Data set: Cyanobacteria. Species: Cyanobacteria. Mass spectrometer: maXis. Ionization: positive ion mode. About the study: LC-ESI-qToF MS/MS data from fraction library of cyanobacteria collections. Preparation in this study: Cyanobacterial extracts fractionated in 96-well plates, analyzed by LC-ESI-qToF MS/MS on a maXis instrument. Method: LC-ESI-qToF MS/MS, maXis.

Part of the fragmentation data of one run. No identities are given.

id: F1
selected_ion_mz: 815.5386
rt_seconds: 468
mz_array: [815.528, 497.311, 494.563, 813.506, 498.308, 495.570, 543.289, 517.273, 495.308, 812.545, 373.157, 679.447, 361.420, 255.088, 499.251, 633.442, 181.123, 523.329]
intensity_array: [100, 29, 29, 26, 25, 23, 20, 19, 16, 16, 14, 13, 13, 12, 12, 11, 11, 11]

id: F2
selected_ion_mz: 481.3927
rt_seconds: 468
mz_array: [208.204, 462.433, 479.395, 390.191, 325.136, 343.206, 413.877, 253.108, 151.058, 181.104, 461.379, 479.667, 109.104, 177.138, 414.193, 415.271, 242.289, 116.048]
intensity_array: [100, 67, 40, 36, 31, 31, 30, 30, 27, 27, 26, 26, 25, 25, 25, 25, 24, 23]

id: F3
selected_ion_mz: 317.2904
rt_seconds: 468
mz_array: [301.287, 315.226, 153.019, 240.983, 181.957, 266.910]
intensity_array: [100, 92, 65, 63, 60, 60]

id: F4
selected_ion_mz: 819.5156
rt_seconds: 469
mz_array: [517.273, 543.291, 817.535, 518.282, 502.413, 815.523, 683.499, 185.041, 334.247, 816.518, 508.585, 544.298, 243.082, 149.131, 696.875, 391.198, 503.432, 201.035]
intensity_array: [100, 59, 48, 43, 42, 28, 26, 25, 22, 20, 18, 16, 15, 15, 15, 14, 13, 13]

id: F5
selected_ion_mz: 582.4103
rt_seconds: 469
mz_array: [279.192, 580.424, 579.917, 561.439, 579.314, 285.238, 580.649, 564.454, 580.299, 300.914, 340.318, 567.456, 579.370, 573.379, 184.125, 242.850, 287.242, 486.811]
intensity_array: [100, 70, 69, 67, 63, 61, 53, 50, 43, 41, 41, 41, 39, 39, 38, 38, 38, 38]

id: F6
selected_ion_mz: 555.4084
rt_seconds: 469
mz_array: [555.402, 553.433, 520.487, 279.189, 540.426, 553.479, 553.390, 552.440, 203.106, 296.223, 553.884, 242.243, 448.799, 280.208, 158.960, 190.985, 213.196, 255.170]
intensity_array: [100, 24, 17, 14, 14, 12, 11, 11, 10, 10, 10, 10, 10, 9, 9, 8, 8, 8]

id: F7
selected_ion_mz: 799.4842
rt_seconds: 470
mz_array: [763.493, 799.473, 764.500, 765.499, 535.285, 796.545, 797.460, 469.280, 286.234, 285.236, 536.297, 796.604, 427.261, 470.272, 467.266, 795.503, 797.539, 345.282]
intensity_array: [100, 68, 36, 12, 10, 9, 6, 5, 4, 4, 4, 3, 3, 3, 3, 3, 3, 3]

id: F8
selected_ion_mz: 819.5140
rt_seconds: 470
mz_array: [817.539, 816.533, 517.279, 518.282, 815.527, 543.290, 546.297, 226.951, 519.284, 389.013, 607.982, 786.053, 544.289, 508.581, 203.115, 227.059, 390.261, 683.501]
intensity_array: [100, 99, 79, 75, 66, 38, 32, 32, 29, 27, 27, 26, 26, 25, 25, 25, 25, 25]

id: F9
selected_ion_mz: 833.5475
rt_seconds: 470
mz_array: [833.538, 522.597, 831.521, 497.304, 667.381, 226.952, 762.500, 575.278, 191.065, 557.265, 666.389, 769.500, 181.123, 461.448, 405.352, 511.331, 391.265, 498.322]
intensity_array: [100, 40, 37, 26, 13, 13, 11, 11, 11, 10, 10, 10, 10, 10, 10, 9, 9, 9]

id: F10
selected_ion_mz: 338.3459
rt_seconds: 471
mz_array: [321.316, 303.308, 282.274, 100.074, 212.199, 304.311, 198.183, 207.209, 219.222, 103.057, 135.116, 236.133, 226.214, 297.114, 137.129, 111.114, 125.132, 139.117]
intensity_array: [100, 38, 35, 35, 32, 31, 27, 22, 21, 20, 18, 17, 17, 17, 16, 16, 16, 16]

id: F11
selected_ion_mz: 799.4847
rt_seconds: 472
mz_array: [763.494, 764.503, 795.527, 765.501, 797.468, 797.539, 535.286, 469.279, 226.950, 747.492, 796.543, 158.968, 200.099, 783.466, 245.196, 210.075, 737.600, 653.412]
intensity_array: [100, 42, 21, 17, 17, 17, 15, 13, 11, 10, 10, 9, 8, 8, 8, 8, 7, 7]

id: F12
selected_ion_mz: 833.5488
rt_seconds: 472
mz_array: [833.538, 497.313, 831.522, 373.108, 315.108, 566.887, 522.600, 634.854, 615.113, 767.526, 482.263, 579.319, 501.772, 528.324, 768.548, 207.163, 405.296, 830.605]
intensity_array: [100, 39, 27, 12, 11, 11, 11, 9, 9, 9, 8, 8, 8, 8, 8, 8, 8, 8]

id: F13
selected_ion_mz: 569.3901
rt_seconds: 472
mz_array: [362.924, 158.962, 226.949, 567.430, 315.180, 430.918, 566.598, 159.963, 287.181, 388.812, 539.458, 214.978, 182.193, 155.087, 540.374, 342.653, 538.308, 566.721]
intensity_array: [100, 96, 64, 61, 54, 48, 42, 39, 37, 37, 35, 34, 33, 32, 31, 29, 29, 29]

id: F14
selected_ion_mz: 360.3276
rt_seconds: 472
mz_array: [226.950, 158.962, 329.742, 149.027, 358.328, 285.295, 357.662, 206.979, 358.196]
intensity_array: [100, 59, 40, 39, 29, 28, 28, 26, 26]

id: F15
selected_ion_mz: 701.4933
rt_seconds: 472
mz_array: [430.912, 226.952, 158.963, 699.499, 632.474, 362.930, 566.897, 595.408, 335.123, 555.419, 229.068, 641.456, 642.478, 698.484, 361.330, 284.294, 299.080, 336.156]
intensity_array: [100, 99, 69, 48, 47, 41, 39, 37, 35, 32, 32, 29, 28, 28, 26, 25, 25, 25]

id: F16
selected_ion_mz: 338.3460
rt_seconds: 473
mz_array: [321.313, 303.304, 149.134, 254.282, 135.116, 255.250, 298.312, 322.318, 171.160, 139.110, 151.151, 111.083, 205.205, 198.186, 251.227, 290.906, 283.278, 240.270]
intensity_array: [100, 67, 33, 32, 28, 28, 26, 23, 23, 21, 21, 20, 19, 19, 19, 19, 18, 18]

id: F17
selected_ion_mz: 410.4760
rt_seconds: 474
mz_array: [260.739, 171.124, 109.099, 142.160, 310.308, 300.258, 301.207, 407.713, 162.140, 165.126, 186.224, 239.102, 351.153, 170.112, 242.280, 394.223, 187.143, 263.226]
intensity_array: [100, 98, 93, 82, 81, 74, 74, 72, 70, 70, 70, 70, 70, 68, 67, 67, 65, 65]

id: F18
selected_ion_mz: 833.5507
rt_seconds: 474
mz_array: [579.316, 226.949, 735.467, 831.527, 493.280, 523.288, 580.319, 497.308, 599.448, 829.573, 496.297, 736.488, 829.624, 201.055, 347.196, 539.468, 155.112, 625.349]
intensity_array: [100, 55, 54, 49, 35, 34, 31, 29, 28, 28, 27, 27, 27, 26, 25, 24, 23, 23]

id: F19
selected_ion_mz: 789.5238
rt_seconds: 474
mz_array: [497.307, 719.471, 498.307, 720.476, 315.192, 787.034, 533.270, 786.538, 243.085, 787.547, 239.236, 742.451, 535.285, 242.931, 316.196, 787.484, 520.295, 721.481]
intensity_array: [100, 96, 39, 36, 24, 24, 23, 22, 21, 18, 17, 16, 16, 12, 12, 12, 11, 10]

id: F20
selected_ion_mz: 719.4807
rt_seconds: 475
mz_array: [441.243, 519.295, 257.211, 520.292, 442.249, 183.172, 335.251, 243.084, 185.040, 336.263, 215.206, 226.952, 521.295, 534.388, 370.325, 716.549, 158.968, 163.150]
intensity_array: [100, 51, 27, 23, 20, 17, 10, 9, 8, 7, 7, 7, 7, 6, 6, 6, 6, 6]

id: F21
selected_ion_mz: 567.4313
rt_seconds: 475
mz_array: [226.951, 362.927, 430.915, 158.965, 171.062, 565.273, 564.448, 210.034, 242.218, 260.241, 389.338, 552.943, 350.337, 548.482, 565.431, 207.100, 294.936, 501.322]
intensity_array: [100, 84, 66, 55, 42, 41, 38, 35, 34, 33, 32, 32, 31, 31, 31, 30, 30, 30]

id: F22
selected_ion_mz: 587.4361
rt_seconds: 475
mz_array: [585.439, 521.324, 331.183, 585.351, 285.305, 584.879, 198.142, 439.323, 487.044, 569.354, 290.147, 497.390, 584.470, 148.110, 583.402, 113.070, 375.248, 569.426]
intensity_array: [100, 91, 65, 50, 49, 49, 46, 46, 46, 44, 42, 41, 41, 40, 39, 38, 38, 38]

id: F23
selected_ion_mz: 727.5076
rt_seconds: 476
mz_array: [727.498, 724.521, 335.130, 685.429, 621.425, 581.438, 725.559]
intensity_array: [100, 1, 1, 1, 1, 1, 1]

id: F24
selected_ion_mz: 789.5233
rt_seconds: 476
mz_array: [789.513, 719.470, 497.307, 720.472, 498.313, 315.195, 533.272, 499.306, 787.047, 535.281, 787.530, 534.274, 721.467, 441.248, 786.013, 475.314, 302.200, 536.288]
intensity_array: [100, 19, 16, 14, 10, 4, 4, 4, 3, 3, 3, 3, 3, 3, 3, 2, 2, 2]

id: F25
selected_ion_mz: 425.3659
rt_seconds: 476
mz_array: [166.984, 408.180, 283.259, 380.405, 272.891, 405.386, 263.123, 210.052, 256.250, 307.349, 423.481, 423.227, 254.287, 379.121]
intensity_array: [100, 91, 82, 82, 80, 77, 73, 71, 68, 68, 66, 64, 62, 62]

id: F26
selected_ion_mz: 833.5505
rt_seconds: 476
mz_array: [831.527, 497.303, 626.356, 625.352, 831.610, 226.945, 627.357, 580.300, 240.244, 769.478, 498.892, 313.276, 698.537, 525.338, 830.661, 430.911, 702.865, 95.089]
intensity_array: [100, 51, 51, 50, 45, 44, 43, 41, 40, 40, 39, 37, 37, 36, 35, 34, 30, 30]

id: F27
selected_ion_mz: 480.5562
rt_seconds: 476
mz_array: [144.141, 368.237, 478.456, 463.434, 158.963, 226.945, 107.082, 245.114, 421.823, 242.283, 415.304, 280.895, 413.279, 462.437, 477.318, 439.125]
intensity_array: [100, 86, 81, 79, 76, 76, 71, 67, 67, 66, 64, 62, 60, 60, 52, 50]

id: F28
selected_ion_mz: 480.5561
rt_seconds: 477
mz_array: [480.550, 478.421, 476.429, 444.434, 466.331, 269.237, 137.134, 466.460, 476.399, 183.114, 478.370, 128.107, 236.240, 458.051, 208.204, 390.325, 477.299, 477.329]
intensity_array: [100, 8, 7, 7, 7, 6, 6, 6, 6, 6, 5, 5, 5, 5, 5, 5, 5, 5]

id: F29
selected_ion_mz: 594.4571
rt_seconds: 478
mz_array: [591.455, 592.422, 553.294, 492.555, 591.389, 592.473, 301.830, 462.436, 464.437, 362.945, 560.504, 391.293, 573.718, 269.234, 107.096, 457.379, 289.266, 592.854]
intensity_array: [100, 39, 35, 34, 30, 30, 29, 29, 29, 28, 28, 28, 28, 27, 27, 27, 26, 26]

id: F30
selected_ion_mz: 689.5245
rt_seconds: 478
mz_array: [687.500, 686.437, 686.393, 687.432, 581.437, 411.127, 531.404, 214.153, 685.435, 208.178, 413.339, 642.497, 628.499, 153.088, 291.185, 146.114, 590.467, 303.194]
intensity_array: [100, 9, 8, 8, 8, 8, 6, 5, 5, 5, 5, 5, 4, 4, 4, 4, 4, 4]

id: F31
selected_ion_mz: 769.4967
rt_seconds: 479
mz_array: [226.952, 489.248, 765.508, 498.904, 767.510, 766.506, 490.243, 587.469, 588.464, 430.907, 634.876, 566.892, 158.967, 521.304, 522.311, 492.260, 305.207, 491.250]
intensity_array: [100, 83, 64, 61, 58, 44, 38, 30, 29, 28, 27, 23, 21, 21, 21, 20, 19, 19]

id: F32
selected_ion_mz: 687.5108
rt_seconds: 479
mz_array: [685.439, 407.213, 684.553, 685.485, 328.994, 568.272, 121.109, 582.431, 283.067, 435.382, 552.460, 169.045, 331.197, 618.538, 271.190, 393.149, 546.465, 673.566]
intensity_array: [100, 39, 36, 36, 26, 24, 23, 23, 23, 23, 23, 22, 22, 22, 21, 21, 21, 21]

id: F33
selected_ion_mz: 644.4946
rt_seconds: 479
mz_array: [641.468, 642.466, 390.258, 400.268, 641.436, 150.066, 365.248, 238.042, 584.287, 388.279, 463.305, 503.369, 626.465, 365.153, 186.832, 196.093, 465.325, 246.118]
intensity_array: [100, 91, 77, 74, 74, 66, 64, 58, 58, 56, 56, 56, 56, 53, 52, 52, 48, 47]

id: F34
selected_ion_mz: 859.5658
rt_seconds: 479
mz_array: [859.556, 579.316, 857.548, 795.503, 791.528, 226.947, 789.524, 523.277, 801.505, 761.467, 351.250, 720.476, 340.284, 158.965, 481.420, 624.840, 142.934, 466.523]
intensity_array: [100, 9, 9, 8, 7, 6, 6, 5, 5, 5, 5, 5, 5, 5, 5, 5, 5, 5]

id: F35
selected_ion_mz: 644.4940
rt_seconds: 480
mz_array: [644.485, 642.477, 320.256, 476.330, 641.475, 641.458, 418.294, 446.316, 611.414, 419.285, 151.071, 416.315, 232.909, 574.477, 210.075, 641.541, 600.422, 286.242]
intensity_array: [100, 11, 8, 6, 6, 5, 5, 5, 4, 4, 4, 4, 3, 3, 3, 3, 3, 3]

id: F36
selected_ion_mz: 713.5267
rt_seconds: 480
mz_array: [711.531, 644.480, 133.061, 710.526, 535.267, 710.488, 693.523, 709.533, 418.294, 320.254, 104.999, 226.947, 645.557, 541.239, 607.466, 234.194, 376.393, 404.344]
intensity_array: [100, 73, 66, 56, 55, 55, 48, 47, 46, 45, 43, 43, 42, 40, 40, 39, 39, 39]

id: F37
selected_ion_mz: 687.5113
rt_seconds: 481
mz_array: [685.429, 684.498, 684.456, 685.499, 685.553, 684.565, 305.227, 247.140, 457.331, 158.000, 408.103, 456.234, 263.261, 109.097, 207.094, 669.516, 265.089, 640.278]
intensity_array: [100, 50, 48, 45, 36, 35, 32, 31, 31, 29, 29, 29, 28, 28, 26, 25, 25, 25]

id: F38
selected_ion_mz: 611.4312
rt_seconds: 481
mz_array: [569.377, 609.491, 609.335, 212.198, 609.374, 609.441, 359.216, 592.649, 149.130, 182.054, 135.120, 107.082, 327.246, 545.284, 257.174, 272.233, 507.481, 199.093]
intensity_array: [100, 97, 97, 84, 68, 67, 64, 59, 47, 44, 43, 41, 41, 41, 39, 39, 39, 38]

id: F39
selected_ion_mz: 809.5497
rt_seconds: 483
mz_array: [497.305, 807.527, 721.446, 569.329, 722.463, 723.459, 301.088, 494.575, 745.486, 625.388, 457.201, 570.331, 806.498, 806.583, 373.114, 639.400, 313.274, 640.408]
intensity_array: [100, 100, 87, 62, 52, 42, 37, 35, 34, 33, 32, 32, 32, 32, 31, 30, 28, 28]

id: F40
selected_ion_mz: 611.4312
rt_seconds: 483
mz_array: [611.423, 569.385, 497.283, 608.403, 608.510, 609.420, 355.191, 609.341, 609.578, 569.353, 609.464, 390.278, 448.424, 541.805, 301.723, 330.723, 319.224, 336.922]
intensity_array: [100, 5, 4, 4, 4, 4, 3, 3, 3, 3, 3, 3, 3, 3, 3, 3, 2, 2]

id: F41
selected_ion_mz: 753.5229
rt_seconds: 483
mz_array: [753.513, 751.517, 751.220, 226.948, 749.560, 751.596, 737.617, 608.453, 318.176, 143.080, 322.200, 564.460, 734.570, 731.828, 750.012, 750.421, 423.374, 607.457]
intensity_array: [100, 15, 8, 7, 7, 6, 6, 6, 5, 5, 5, 5, 5, 5, 5, 5, 5, 5]

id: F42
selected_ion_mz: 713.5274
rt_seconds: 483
mz_array: [713.518, 711.532, 335.129, 711.456, 536.267, 580.450, 644.325, 499.341, 535.269, 694.522, 710.170, 276.000, 646.302, 209.124, 443.503, 599.395, 700.216, 339.306]
intensity_array: [100, 17, 8, 7, 7, 6, 6, 6, 6, 6, 6, 6, 5, 5, 5, 5, 5, 5]

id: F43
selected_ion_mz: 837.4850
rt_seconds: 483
mz_array: [769.486, 770.491, 226.950, 833.531, 359.260, 491.255, 834.513, 835.554, 360.255, 746.461, 519.298, 259.077, 771.497, 833.635, 241.194, 91.068, 401.309, 465.193]
intensity_array: [100, 44, 31, 26, 19, 18, 18, 16, 15, 12, 12, 12, 12, 11, 10, 9, 9, 9]

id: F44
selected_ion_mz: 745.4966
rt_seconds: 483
mz_array: [745.487, 743.493, 519.289, 743.566, 467.265, 742.517, 742.588, 363.196, 712.488, 261.102, 206.087, 374.250, 297.084, 319.274, 310.270, 431.207, 493.256, 577.376]
intensity_array: [100, 30, 27, 27, 24, 22, 21, 16, 13, 11, 11, 11, 11, 10, 10, 10, 10, 10]

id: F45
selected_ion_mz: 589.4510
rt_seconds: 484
mz_array: [589.442, 587.418, 586.444, 333.198, 520.427, 156.098, 571.485, 521.323, 468.284, 355.286, 570.475, 155.065, 351.232, 145.108, 319.135, 474.338, 548.362, 563.623]
intensity_array: [100, 12, 8, 7, 4, 4, 4, 3, 3, 3, 3, 3, 3, 3, 3, 3, 3, 3]

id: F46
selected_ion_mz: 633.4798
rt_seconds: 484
mz_array: [633.471, 630.466, 566.474, 631.475, 421.294, 498.912, 567.427, 234.181, 430.917, 201.168, 226.951, 562.282, 629.862, 408.192, 414.915, 629.742, 114.133, 396.896]
intensity_array: [100, 35, 17, 13, 10, 9, 9, 9, 8, 8, 7, 6, 6, 6, 6, 6, 6, 6]

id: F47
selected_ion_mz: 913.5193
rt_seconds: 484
mz_array: [845.517, 846.522, 847.523, 543.287, 583.288, 544.295, 781.519, 910.594, 593.271, 466.529, 911.667, 462.235, 280.925, 272.135, 654.408, 383.174, 526.616, 642.497]
intensity_array: [100, 70, 21, 21, 12, 11, 10, 10, 10, 9, 9, 8, 8, 8, 8, 7, 7, 7]

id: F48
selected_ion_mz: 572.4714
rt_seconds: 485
mz_array: [572.464, 569.434, 570.437, 570.381, 570.177, 551.709, 414.696, 501.398, 175.948, 230.038, 437.162, 504.442, 273.216, 243.145, 302.217, 378.196, 165.134, 277.019]
intensity_array: [100, 28, 19, 13, 9, 9, 8, 8, 7, 7, 7, 7, 7, 6, 6, 6, 6, 6]

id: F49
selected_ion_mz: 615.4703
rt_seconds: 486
mz_array: [615.462, 612.424, 611.923, 612.924, 613.439, 222.122, 141.056, 315.199, 582.452, 612.121, 611.432, 334.204, 160.114, 597.842, 121.096, 521.677, 564.437, 127.113]
intensity_array: [100, 88, 80, 27, 27, 13, 12, 12, 12, 12, 11, 11, 11, 11, 10, 10, 10, 10]

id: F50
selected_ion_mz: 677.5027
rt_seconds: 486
mz_array: [677.494, 675.469, 613.438, 674.461, 674.379, 421.243, 260.241, 675.520, 234.186, 327.160, 212.204, 674.523, 233.227, 423.247, 441.268, 614.469, 105.069, 367.127]
intensity_array: [100, 16, 14, 14, 13, 12, 11, 11, 10, 10, 10, 9, 9, 9, 9, 9, 9, 9]

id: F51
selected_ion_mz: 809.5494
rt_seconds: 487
mz_array: [809.539, 681.419, 807.523, 682.422, 497.311, 721.451, 683.421, 805.600, 806.514, 709.454, 722.452, 274.152, 415.162, 493.346, 451.858, 745.481, 425.189, 435.184]
intensity_array: [100, 36, 21, 15, 13, 10, 6, 5, 5, 5, 4, 4, 4, 4, 4, 4, 4, 4]

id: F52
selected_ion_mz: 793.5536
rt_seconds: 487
mz_array: [793.544, 497.310, 791.521, 498.311, 790.511, 537.308, 789.509, 164.917, 476.324, 313.270, 136.126, 499.308, 364.261, 647.167, 725.488, 226.955, 545.327, 649.468]
intensity_array: [100, 13, 12, 9, 8, 8, 8, 4, 3, 3, 2, 2, 2, 2, 2, 2, 2, 2]

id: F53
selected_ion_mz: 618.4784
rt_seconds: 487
mz_array: [618.470, 615.468, 320.252, 616.477, 390.294, 392.272, 364.254, 490.345, 519.364, 615.247, 124.093, 232.092, 420.306, 280.205, 391.309, 328.126, 204.974, 516.353]
intensity_array: [100, 26, 12, 12, 10, 7, 7, 6, 6, 6, 6, 6, 6, 5, 5, 5, 5, 5]

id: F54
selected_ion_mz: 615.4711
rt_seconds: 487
mz_array: [615.470, 611.922, 613.444, 612.427, 612.918, 333.206, 320.256, 336.260, 390.292, 611.427, 612.579, 610.738, 179.131, 311.257, 359.215, 577.850, 154.045, 211.060]
intensity_array: [100, 66, 39, 28, 27, 18, 16, 16, 15, 14, 14, 13, 12, 12, 12, 11, 10, 10]

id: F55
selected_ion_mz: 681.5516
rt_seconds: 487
mz_array: [678.457, 678.500, 679.502, 677.504, 679.419, 618.472, 679.459, 167.022, 664.435, 503.240, 407.179, 505.346, 206.096, 252.880, 311.185, 504.299, 308.149, 324.319]
intensity_array: [100, 82, 79, 43, 29, 28, 27, 23, 23, 22, 20, 19, 18, 18, 18, 18, 17, 17]

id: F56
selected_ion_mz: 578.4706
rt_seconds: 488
mz_array: [575.414, 576.479, 576.874, 576.444, 560.469, 576.386, 210.925, 575.457, 143.080, 279.154, 508.141, 559.365, 335.664, 161.058, 277.215, 563.489, 264.225, 351.243]
intensity_array: [100, 90, 75, 60, 59, 47, 45, 45, 43, 43, 43, 43, 42, 41, 41, 41, 41, 41]

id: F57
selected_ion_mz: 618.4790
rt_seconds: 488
mz_array: [618.471, 615.463, 616.466, 320.252, 616.391, 392.276, 450.317, 420.303, 168.095, 294.239, 490.355, 551.433, 421.314, 393.279, 206.092, 321.259, 507.419, 552.435]
intensity_array: [100, 10, 7, 3, 3, 2, 2, 2, 2, 2, 2, 1, 1, 1, 1, 1, 1, 1]

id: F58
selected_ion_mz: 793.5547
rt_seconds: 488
mz_array: [497.305, 790.516, 789.522, 791.522, 537.301, 226.953, 313.269, 498.308, 319.217, 387.197, 499.303, 535.278, 737.525, 234.094, 569.326, 360.846, 167.110, 127.034]
intensity_array: [100, 49, 47, 47, 43, 39, 32, 31, 25, 23, 20, 18, 17, 17, 17, 16, 16, 15]

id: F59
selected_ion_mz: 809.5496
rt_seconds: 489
mz_array: [809.540, 681.416, 807.518, 682.420, 807.571, 467.259, 581.337, 806.539, 683.434, 426.188, 453.280, 189.141, 425.181, 497.301, 306.213, 760.495, 611.377, 672.555]
intensity_array: [100, 40, 29, 19, 14, 10, 9, 9, 8, 8, 8, 7, 7, 7, 7, 7, 6, 6]

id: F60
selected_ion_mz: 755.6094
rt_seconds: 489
mz_array: [751.533, 753.520, 591.490, 618.464, 619.465, 753.392, 711.383, 752.525, 229.172, 686.441, 137.106, 158.965, 299.269, 392.295, 157.099, 336.268, 105.067, 195.000]
intensity_array: [100, 94, 84, 73, 72, 65, 55, 54, 51, 47, 44, 43, 43, 43, 42, 42, 41, 41]

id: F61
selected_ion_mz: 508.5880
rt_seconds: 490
mz_array: [226.954, 506.559, 270.312, 505.362, 506.386, 87.058, 506.431, 491.436, 268.304, 395.224, 292.242, 344.879, 372.930, 475.313, 256.308, 142.939, 187.148, 182.083]
intensity_array: [100, 92, 80, 78, 68, 59, 59, 55, 54, 52, 51, 51, 51, 51, 50, 46, 45, 43]

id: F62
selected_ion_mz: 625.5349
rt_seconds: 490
mz_array: [625.527, 622.453, 623.354, 622.508, 623.452, 623.407, 279.194, 560.417, 623.505, 213.202, 557.493, 617.975, 161.128, 275.208, 314.282, 340.362, 577.514, 238.054]
intensity_array: [100, 10, 8, 8, 8, 7, 7, 6, 6, 5, 5, 5, 5, 5, 5, 5, 5, 5]

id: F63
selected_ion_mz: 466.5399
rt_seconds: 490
mz_array: [466.534, 242.286, 192.079, 105.069, 463.781, 357.169, 424.451, 217.196, 178.141, 456.281, 282.268, 423.320, 394.322, 235.164, 450.462, 270.241]
intensity_array: [100, 11, 6, 5, 5, 5, 4, 4, 4, 4, 4, 4, 4, 4, 4, 4]

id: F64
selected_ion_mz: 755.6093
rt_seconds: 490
mz_array: [618.476, 752.620, 313.274, 347.241, 211.155, 753.597, 753.504, 189.163, 423.312, 487.378, 177.112, 280.098, 748.206, 193.084, 249.153, 259.099, 508.567, 589.427]
intensity_array: [100, 76, 62, 54, 53, 50, 47, 44, 44, 44, 43, 43, 43, 42, 42, 42, 42, 42]

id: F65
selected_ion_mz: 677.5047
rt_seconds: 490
mz_array: [677.496, 541.382, 675.496, 542.388, 675.533, 336.927, 613.473, 675.463, 674.552, 244.092, 675.398, 674.495, 109.025, 495.284, 539.389, 232.089, 406.296, 640.208]
intensity_array: [100, 24, 12, 9, 9, 9, 8, 8, 8, 7, 7, 7, 7, 6, 6, 6, 6, 6]

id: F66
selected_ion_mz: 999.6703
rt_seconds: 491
mz_array: [931.669, 932.673, 999.666, 793.531, 313.276, 997.647, 861.547, 195.119, 201.131, 369.158, 933.661, 994.644, 525.825, 556.102, 780.510, 329.230, 476.333, 556.445]
intensity_array: [100, 60, 31, 19, 17, 14, 11, 11, 10, 9, 9, 9, 9, 9, 9, 9, 9, 9]

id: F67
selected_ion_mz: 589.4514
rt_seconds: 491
mz_array: [589.444, 587.422, 587.511, 217.067, 587.355, 156.075, 335.159, 364.185, 524.350, 546.853, 586.463, 523.438, 586.422, 123.117, 188.066, 267.180, 587.699, 236.127]
intensity_array: [100, 8, 5, 2, 2, 2, 2, 2, 2, 1, 1, 1, 1, 1, 1, 1, 1, 1]

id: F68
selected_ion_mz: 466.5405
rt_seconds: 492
mz_array: [466.535, 242.279, 463.410, 138.072, 463.349, 146.982, 158.128, 261.160, 305.169, 226.951, 310.343, 444.492, 464.322, 398.980]
intensity_array: [100, 7, 7, 6, 5, 5, 4, 4, 4, 4, 4, 4, 4, 3]

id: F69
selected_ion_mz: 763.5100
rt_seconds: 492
mz_array: [761.578, 761.542, 226.951, 277.139, 760.570, 703.533, 523.604, 479.247, 391.155, 489.239, 588.539, 560.463, 761.406, 303.142, 693.476, 172.133, 460.259, 514.514]
intensity_array: [100, 67, 50, 49, 44, 40, 40, 38, 37, 36, 34, 32, 32, 31, 31, 30, 30, 30]

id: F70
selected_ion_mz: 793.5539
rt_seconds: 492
mz_array: [791.529, 791.419, 791.579, 790.515, 497.309, 367.201, 790.575, 490.887, 657.415, 789.516, 243.096, 602.566, 653.405, 543.415, 199.149, 179.168, 263.125, 425.165]
intensity_array: [100, 70, 56, 49, 47, 43, 37, 34, 33, 30, 29, 29, 29, 27, 27, 26, 26, 26]

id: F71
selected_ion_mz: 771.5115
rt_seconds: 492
mz_array: [771.500, 769.486, 226.949, 430.914, 491.260, 519.291, 498.909, 493.272, 769.595, 634.870, 161.128, 495.297, 767.529, 566.885, 145.845, 769.551, 483.309, 768.548]
intensity_array: [100, 43, 32, 28, 28, 23, 19, 19, 17, 14, 14, 14, 13, 12, 12, 12, 11, 11]

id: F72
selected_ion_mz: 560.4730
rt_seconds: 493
mz_array: [560.465, 557.488, 558.491, 279.191, 557.434, 280.203, 542.452, 290.208, 413.825, 440.389, 558.564, 320.217, 278.090, 160.946, 259.218, 283.098, 303.187, 226.960]
intensity_array: [100, 19, 11, 10, 2, 2, 1, 1, 1, 1, 1, 1, 1, 1, 1, 1, 1, 1]

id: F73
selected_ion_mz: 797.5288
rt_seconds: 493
mz_array: [794.542, 793.543, 795.553, 560.465, 561.467, 631.451, 163.110, 297.204, 261.205, 226.949, 495.288, 697.538, 550.396, 694.571, 264.930, 426.315, 537.300, 727.435]
intensity_array: [100, 67, 60, 51, 33, 30, 27, 27, 27, 26, 26, 25, 25, 25, 24, 24, 24, 23]

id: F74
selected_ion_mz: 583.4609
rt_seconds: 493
mz_array: [583.454, 581.370, 581.503, 580.465, 279.188, 253.200, 581.456, 441.326, 580.500, 581.246, 581.418, 567.452, 285.228, 522.504, 580.414, 522.308, 166.919, 542.396]
intensity_array: [100, 11, 11, 10, 9, 9, 9, 9, 8, 8, 8, 7, 7, 7, 7, 7, 7, 7]
